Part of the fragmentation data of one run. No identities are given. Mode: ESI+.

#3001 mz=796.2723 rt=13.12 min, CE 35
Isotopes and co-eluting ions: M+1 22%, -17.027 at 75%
255.303(27)
305.106(20)
402.325(10)
420.418(36)
432.977(24)
460.109(45)
512.959(11)
546.646(31)
609.758(27)
628.579(96)
655.356(90)
666.355(30)
723.437(40)
731.592(60)
736.534(9)
760.890(17)
768.835(100)

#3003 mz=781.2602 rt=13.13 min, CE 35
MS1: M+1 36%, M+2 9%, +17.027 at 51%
336.089(71)
397.326(33)
441.187(41)
467.177(34)
471.239(11)
509.130(56)
559.029(18)
585.035(27)
590.631(46)
609.560(65)
633.118(37)
639.315(13)
664.701(18)
695.273(73)
697.312(39)
762.874(100)

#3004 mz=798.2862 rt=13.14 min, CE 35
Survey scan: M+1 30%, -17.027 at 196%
371.032(9)
587.330(13)
588.263(12)
626.787(9)
630.789(46)
645.619(47)
648.020(14)
648.694(9)
689.755(7)
702.825(100)
707.305(23)
716.009(40)
751.792(71)
762.493(37)
767.149(38)
780.702(14)

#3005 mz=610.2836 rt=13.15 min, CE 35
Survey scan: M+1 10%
174.091(2)
195.211(16)
224.114(2)
236.248(7)
348.272(2)
365.184(12)
366.280(5)
368.207(10)
369.305(3)
397.243(100)
398.206(23)
434.200(3)
436.189(13)
437.250(3)
448.200(98)
449.286(22)
577.298(23)
578.310(8)
591.327(3)
592.424(3)

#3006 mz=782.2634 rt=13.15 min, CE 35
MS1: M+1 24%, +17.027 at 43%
441.386(36)
517.857(40)
546.244(7)
554.245(9)
556.501(66)
589.838(13)
605.268(13)
619.224(7)
640.560(26)
652.616(34)
729.594(94)
739.354(33)
746.573(8)
763.355(45)
764.408(100)
765.811(58)

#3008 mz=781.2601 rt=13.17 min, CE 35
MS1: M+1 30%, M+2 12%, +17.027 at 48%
373.030(33)
413.505(12)
458.992(23)
532.865(7)
549.414(25)
577.235(24)
615.729(55)
648.979(26)
659.250(24)
664.149(31)
665.532(19)
671.438(13)
698.614(100)
723.416(70)
735.347(30)
744.979(25)
762.492(60)
763.481(74)

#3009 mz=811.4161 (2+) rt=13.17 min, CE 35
666.027(13)
680.076(48)
681.011(8)
722.570(13)
723.547(3)
727.790(3)
728.674(3)
736.592(100)
737.438(18)
788.108(18)
789.155(4)
793.274(9)
794.166(6)
801.703(6)
994.545(4)
1065.514(5)
1066.470(5)
1164.531(16)
1165.545(11)
1166.538(3)
1221.523(5)
1222.500(5)

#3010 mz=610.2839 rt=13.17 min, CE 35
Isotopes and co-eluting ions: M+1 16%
195.132(12)
236.185(6)
336.279(2)
365.210(11)
366.245(3)
368.156(10)
397.268(97)
398.316(23)
434.180(2)
436.233(14)
437.319(3)
448.233(100)
449.253(22)
577.312(22)
578.340(8)
591.331(3)
592.297(3)

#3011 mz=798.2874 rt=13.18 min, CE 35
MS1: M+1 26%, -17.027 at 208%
247.038(75)
272.904(31)
285.257(49)
381.660(57)
422.121(15)
465.325(24)
496.908(15)
538.539(10)
554.644(23)
571.046(25)
587.481(31)
591.911(13)
607.278(41)
608.955(35)
636.359(19)
647.290(100)
648.963(47)
666.558(20)
732.960(37)
780.274(42)

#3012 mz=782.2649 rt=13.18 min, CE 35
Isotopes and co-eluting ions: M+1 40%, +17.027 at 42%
268.226(55)
326.000(28)
330.104(36)
345.980(35)
457.103(54)
473.656(82)
489.326(24)
536.096(35)
538.051(100)
555.702(28)
575.925(44)
619.611(59)
621.188(60)
625.866(29)
649.031(30)
651.583(28)
672.283(64)
730.137(40)
746.456(41)
751.511(21)
759.487(37)
764.268(76)

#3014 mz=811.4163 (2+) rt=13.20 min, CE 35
666.048(14)
666.901(3)
680.091(52)
681.018(11)
722.715(12)
723.634(3)
728.032(3)
736.609(100)
737.491(20)
787.857(11)
788.587(10)
793.239(7)
794.236(5)
801.679(6)
994.464(3)
1065.441(7)
1066.470(4)
1164.552(15)
1165.561(9)
1166.695(4)
1221.568(7)
1222.583(4)

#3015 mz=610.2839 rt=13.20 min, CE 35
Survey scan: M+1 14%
174.100(3)
195.117(14)
224.243(2)
236.157(6)
348.229(2)
365.257(13)
366.248(3)
368.185(11)
369.084(2)
397.228(91)
398.205(22)
434.173(3)
436.091(12)
437.234(4)
448.198(100)
449.266(25)
577.289(19)
578.366(7)
591.139(2)
592.115(3)

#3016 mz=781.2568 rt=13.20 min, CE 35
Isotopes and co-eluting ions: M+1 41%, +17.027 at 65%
309.920(20)
312.058(43)
411.109(25)
415.792(13)
424.022(36)
473.793(18)
480.229(22)
507.174(33)
529.032(53)
535.874(38)
556.787(71)
562.487(28)
576.230(17)
614.267(18)
655.589(51)
703.473(55)
713.305(34)
717.501(55)
722.625(20)
726.103(61)
754.447(77)
762.987(100)

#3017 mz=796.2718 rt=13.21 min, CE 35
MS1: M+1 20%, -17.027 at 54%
364.229(19)
364.920(11)
381.138(14)
420.130(17)
496.443(52)
535.028(9)
552.991(10)
571.050(14)
574.529(13)
591.210(14)
628.787(41)
636.721(21)
644.888(19)
646.587(25)
663.891(10)
700.322(90)
706.619(14)
723.070(94)
725.455(14)
760.107(100)
760.712(29)
779.420(19)

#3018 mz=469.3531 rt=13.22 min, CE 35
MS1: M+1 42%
219.095(5)
251.004(6)
302.094(4)
306.915(17)
307.994(4)
315.014(21)
333.199(4)
340.274(9)
349.296(7)
351.089(13)
353.148(6)
364.950(6)
377.198(5)
380.214(5)
405.079(4)
406.736(5)
426.087(4)
428.001(7)
432.860(5)
450.943(100)
451.970(6)
460.778(9)

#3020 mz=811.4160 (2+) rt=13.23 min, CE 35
308.247(5)
665.849(12)
666.571(10)
679.871(49)
680.595(45)
722.643(21)
723.572(5)
727.675(6)
736.374(100)
737.082(94)
788.127(28)
789.045(7)
793.273(13)
801.731(11)
994.436(7)
1065.480(12)
1066.539(7)
1164.580(29)
1165.564(17)
1166.625(6)
1221.581(11)
1222.636(7)

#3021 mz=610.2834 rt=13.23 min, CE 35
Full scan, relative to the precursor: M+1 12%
174.087(3)
192.108(3)
195.068(11)
236.172(8)
237.232(3)
337.167(2)
365.188(12)
366.248(5)
368.193(12)
369.215(2)
397.226(98)
398.350(30)
434.290(2)
436.153(11)
437.321(4)
448.184(100)
449.303(25)
577.300(22)
578.267(8)
591.351(4)
592.219(3)

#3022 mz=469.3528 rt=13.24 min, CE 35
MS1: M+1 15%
307.022(4)
311.258(4)
312.051(4)
314.965(24)
335.984(4)
340.035(8)
351.039(14)
352.946(8)
371.094(5)
381.342(9)
394.148(9)
397.212(11)
409.043(4)
410.839(5)
424.370(8)
437.700(4)
447.357(5)
450.984(100)
451.904(10)
452.874(8)
454.483(5)
457.913(13)

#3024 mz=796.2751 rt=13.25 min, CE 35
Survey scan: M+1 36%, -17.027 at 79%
244.069(7)
265.131(18)
304.966(8)
306.848(10)
364.958(7)
396.790(6)
432.129(9)
438.853(23)
479.411(8)
535.085(17)
571.076(7)
577.961(36)
604.090(10)
628.094(35)
628.977(38)
646.757(9)
661.808(8)
664.327(14)
674.902(17)
698.078(41)
743.237(7)
760.303(100)

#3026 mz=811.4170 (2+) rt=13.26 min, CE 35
308.284(3)
666.076(13)
679.789(28)
680.520(30)
722.592(11)
723.577(3)
727.763(4)
736.587(100)
737.480(20)
788.074(18)
789.023(4)
793.180(8)
794.097(4)
801.686(5)
994.522(4)
1065.519(8)
1066.554(4)
1164.548(16)
1165.574(10)
1166.566(3)
1221.553(6)
1222.562(5)

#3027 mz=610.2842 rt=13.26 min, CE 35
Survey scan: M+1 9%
174.091(3)
195.061(14)
224.267(3)
236.118(7)
365.256(10)
366.338(5)
368.225(12)
369.258(2)
397.267(100)
398.318(25)
434.227(2)
435.424(2)
436.198(11)
437.234(3)
448.202(98)
449.225(24)
577.325(25)
578.367(8)
591.193(2)
592.286(3)

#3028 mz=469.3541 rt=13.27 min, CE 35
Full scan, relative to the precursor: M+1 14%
267.959(3)
284.142(3)
307.004(6)
315.013(22)
334.897(7)
337.047(3)
340.039(12)
351.042(13)
352.941(5)
363.121(5)
378.916(5)
381.161(3)
415.177(4)
416.036(5)
423.054(7)
424.212(5)
424.971(5)
428.067(3)
437.522(4)
439.516(4)
451.056(100)
460.300(7)

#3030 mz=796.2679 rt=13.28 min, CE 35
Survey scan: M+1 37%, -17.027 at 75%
306.715(12)
387.424(10)
406.110(14)
421.100(8)
478.538(13)
480.098(19)
519.144(16)
597.184(10)
627.843(10)
628.923(12)
633.125(35)
645.943(10)
658.050(21)
664.395(17)
717.978(29)
720.507(21)
723.866(15)
729.893(18)
737.947(21)
760.327(100)
760.935(10)
777.523(18)

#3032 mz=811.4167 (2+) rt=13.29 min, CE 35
308.280(7)
665.800(10)
666.502(13)
680.082(84)
680.895(14)
722.449(13)
723.081(14)
736.310(95)
737.019(100)
737.964(6)
787.803(19)
788.567(22)
793.158(12)
794.075(7)
802.102(8)
1065.512(11)
1066.465(9)
1164.571(28)
1165.559(17)
1166.521(6)
1221.575(8)
1222.615(8)

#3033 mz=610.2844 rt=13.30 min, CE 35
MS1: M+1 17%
174.214(2)
195.143(11)
224.097(2)
236.162(7)
336.285(3)
348.111(2)
365.235(12)
366.172(4)
368.136(10)
369.241(3)
397.206(94)
398.222(24)
434.278(3)
436.193(13)
437.224(2)
448.221(100)
449.222(22)
577.265(20)
578.222(9)
591.313(3)
592.343(4)

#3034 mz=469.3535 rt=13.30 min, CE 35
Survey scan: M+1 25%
178.216(4)
231.290(4)
278.999(4)
314.968(26)
334.930(13)
340.181(8)
351.001(10)
352.972(5)
379.103(8)
382.206(8)
388.409(3)
394.232(8)
395.364(11)
408.455(3)
423.043(9)
424.713(6)
428.126(13)
439.156(3)
450.329(6)
451.070(100)
452.150(9)
452.877(8)

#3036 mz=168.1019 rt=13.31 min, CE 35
151.073(100)

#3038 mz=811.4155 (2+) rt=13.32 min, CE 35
665.844(8)
666.478(8)
679.831(26)
680.480(34)
722.324(6)
723.039(11)
727.649(4)
728.500(3)
736.580(100)
737.509(21)
788.094(17)
789.181(5)
793.305(7)
794.165(4)
801.663(5)
994.518(4)
1065.428(6)
1066.482(5)
1164.464(15)
1165.493(12)
1221.592(6)
1222.693(6)

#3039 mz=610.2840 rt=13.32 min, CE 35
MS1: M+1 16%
174.128(4)
195.044(15)
196.241(2)
224.157(3)
236.199(8)
365.289(12)
366.319(5)
368.258(12)
369.179(2)
397.232(89)
398.232(35)
413.335(2)
434.235(3)
436.142(16)
437.244(5)
448.201(100)
449.191(32)
577.286(19)
578.310(11)
591.404(2)
592.262(3)
593.304(2)

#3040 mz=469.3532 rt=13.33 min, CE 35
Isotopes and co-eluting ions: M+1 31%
215.975(4)
237.063(13)
306.988(8)
308.157(5)
310.980(5)
314.911(50)
324.762(6)
335.177(4)
340.025(9)
344.061(6)
348.247(6)
350.994(10)
363.113(6)
378.906(14)
379.972(7)
381.158(18)
422.842(15)
424.964(5)
434.260(6)
450.967(100)
451.698(11)
454.044(5)

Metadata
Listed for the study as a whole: Allium tuberosum, Allium fistulosum x Allium tuberosum, Allium fistulosum, blank sample
Acquired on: LTQ-FT (Thermo Fisher Scientific)
This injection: tissue: leaf; cultivar: Nakamidori; organism: Allium fistulosum x Allium tuberosum
Data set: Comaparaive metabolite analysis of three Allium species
